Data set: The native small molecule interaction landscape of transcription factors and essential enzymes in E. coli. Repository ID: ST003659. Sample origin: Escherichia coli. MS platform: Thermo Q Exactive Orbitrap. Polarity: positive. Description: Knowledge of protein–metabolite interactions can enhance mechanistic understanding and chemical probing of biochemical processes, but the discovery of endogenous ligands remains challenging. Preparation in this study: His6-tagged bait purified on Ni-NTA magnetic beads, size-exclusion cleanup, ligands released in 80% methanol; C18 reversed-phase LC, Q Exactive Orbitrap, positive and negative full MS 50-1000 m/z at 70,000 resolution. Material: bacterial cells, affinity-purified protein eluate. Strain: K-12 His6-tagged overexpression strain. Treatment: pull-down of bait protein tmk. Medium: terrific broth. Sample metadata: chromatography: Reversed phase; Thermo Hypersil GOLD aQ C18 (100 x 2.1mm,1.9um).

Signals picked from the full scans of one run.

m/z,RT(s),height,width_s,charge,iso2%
926.645,507,3.6e5,6,-,-
1030.692,507,3.5e5,6,-,-
1118.744,507,3.4e5,7,-,-
146.153,507,1.9e5,18,-,-
850.622,508,3.3e6,5,1,-
986.666,508,4.9e5,4,1,-
1191.833,508,4.4e5,5,-,-
792.581,508,4.0e5,5,-,-
942.641,508,3.4e5,5,-,-
1206.794,508,2.5e5,11,-,-
971.673,508,2.4e5,6,-,-
518.405,508,2.1e5,16,-,-
898.615,508,1.8e5,9,-,-
806.596,509,5.1e6,6,1,16
822.591,509,3.2e6,6,1,-
866.617,509,2.0e6,6,1,-
118.158,509,1.1e6,6,-,-
223.254,509,7.5e5,30,-,-
235.336,509,6.6e5,6,-,-
762.570,510,1.0e7,6,1,16
778.565,510,6.9e6,5,1,9
118.088,510,1.6e6,14,-,-
704.529,510,1.1e6,5,-,-
235.140,510,1.0e6,16,-,-
748.554,510,7.8e5,5,-,-
699.406,510,4.4e5,5,-,-
333.204,510,4.1e5,34,-,-
240.221,510,2.4e5,9,-,-
450.319,510,2.3e5,13,-,-
1377.016,510,2.0e5,24,-,-
674.518,512,1.5e7,6,1,10
718.544,512,1.4e7,6,1,15
690.513,512,9.8e6,6,1,9
734.539,512,8.3e6,6,1,11
611.354,512,1.3e6,6,-,-
660.503,512,1.1e6,5,1,-
655.380,512,9.4e5,6,-,-
595.380,512,8.3e5,5,-,-
639.406,512,8.0e5,6,-,-
630.492,513,9.4e6,6,1,8
646.487,513,6.4e6,6,1,9
616.477,513,9.9e5,6,1,-
121.130,513,1.9e5,14,-,-
602.461,514,2.8e6,7,1,-
586.466,514,2.4e6,6,1,-
558.435,514,1.2e6,6,-,-
572.450,514,7.4e5,6,-,-
551.354,514,5.7e5,5,-,-
507.328,514,3.4e5,5,-,-
118.020,514,2.9e5,12,-,-
1377.090,514,1.6e5,9,-,-
118.156,515,1.6e6,7,-,-
514.409,515,5.4e5,6,-,-
298.346,516,4.1e5,22,-,-
235.332,517,1.2e6,12,-,-
317.209,517,9.0e5,31,-,-
152.070,517,7.8e5,55,-,-
118.160,517,2.5e5,8,-,-
421.272,517,2.5e5,30,-,-
240.221,517,2.2e5,17,-,-
504.390,517,1.9e5,12,-,-
301.214,519,9.7e5,23,-,-
502.411,519,2.5e5,7,-,-
121.130,519,2.2e5,9,-,-
238.245,520,6.4e5,15,-,-
118.155,521,1.1e6,6,-,-
307.258,521,2.4e5,13,-,-
285.289,522,1.4e6,8,-,-
688.533,522,7.5e5,9,-,-
732.559,522,7.3e5,10,-,-
776.585,522,6.4e5,8,-,-
791.624,522,5.0e5,16,-,-
807.620,522,5.0e5,30,-,-
792.579,522,4.1e5,7,-,-
705.532,522,2.9e5,8,-,-
278.251,522,2.8e5,10,-,-
644.508,523,5.9e5,10,-,-
924.733,523,3.7e5,15,1,-
118.259,523,3.7e5,30,-,-
748.555,526,6.1e5,9,1,-
118.153,526,2.5e5,8,-,-
518.311,526,2.1e5,26,-,-
118.087,527,1.2e6,15,-,-
118.092,528,3.9e5,26,-,-
405.277,528,2.7e5,14,-,-
118.157,529,2.0e6,17,-,-
118.020,530,2.8e5,27,-,-
738.423,531,1.3e7,6,1,10
754.418,531,1.3e7,5,1,-
648.388,535,4.2e5,5,-,-
1377.091,535,2.5e5,49,-,-
118.089,536,2.0e6,26,-,-
235.143,536,1.4e6,31,-,-
118.155,536,1.0e6,7,-,-
503.386,537,5.7e5,10,-,-
269.185,537,4.2e5,63,-,-
194.117,537,3.4e5,45,-,-
238.246,538,6.8e5,57,-,-
140.104,542,1.1e6,9,-,-
118.157,543,2.1e6,16,-,-
235.333,543,1.4e6,31,-,-
307.258,544,3.1e5,17,-,-
118.020,545,2.4e5,9,-,-
502.411,546,2.1e5,17,-,-
141.138,548,2.8e5,5,-,-
752.543,549,1.9e5,6,-,-
155.154,551,3.4e5,22,-,-
278.251,553,3.4e5,30,-,-
118.225,555,2.9e5,31,-,-
118.088,556,1.9e6,6,-,-
235.141,556,1.3e6,32,-,-
560.451,556,2.8e5,24,-,-
544.457,557,2.3e5,15,-,-
173.164,557,1.7e5,5,-,-
235.336,562,8.4e5,20,-,-
140.104,563,3.0e6,5,-,-
156.078,563,2.9e6,5,-,-
118.092,563,3.5e5,27,-,-
164.143,563,2.0e5,13,-,-
518.311,563,1.3e5,7,-,-
181.105,564,2.3e5,23,-,-
118.158,565,1.3e6,7,-,-
194.117,565,3.1e5,12,-,-
128.143,566,3.7e5,37,-,-
118.157,568,1.6e6,29,-,-
178.158,573,5.8e5,6,-,-
199.216,573,2.0e5,20,-,-
121.130,574,2.0e5,14,-,-
118.157,577,1.5e6,8,-,-
235.332,578,1.2e6,30,-,-
317.210,578,2.1e5,10,-,-
156.078,579,2.2e6,6,-,-
140.104,582,2.1e6,8,-,-
257.218,582,6.8e5,15,-,-
121.130,584,2.2e5,8,-,-
118.095,586,2.8e5,10,-,-
235.143,587,1.0e6,16,-,-
118.225,587,2.2e5,15,-,-
159.149,587,1.7e5,13,-,-
1377.087,587,1.3e5,12,-,-
313.320,588,1.2e6,13,1,-
173.164,588,2.1e5,9,-,-
518.310,588,1.6e5,19,-,-
118.157,595,1.5e6,10,-,-
800.528,595,2.9e5,8,-,-
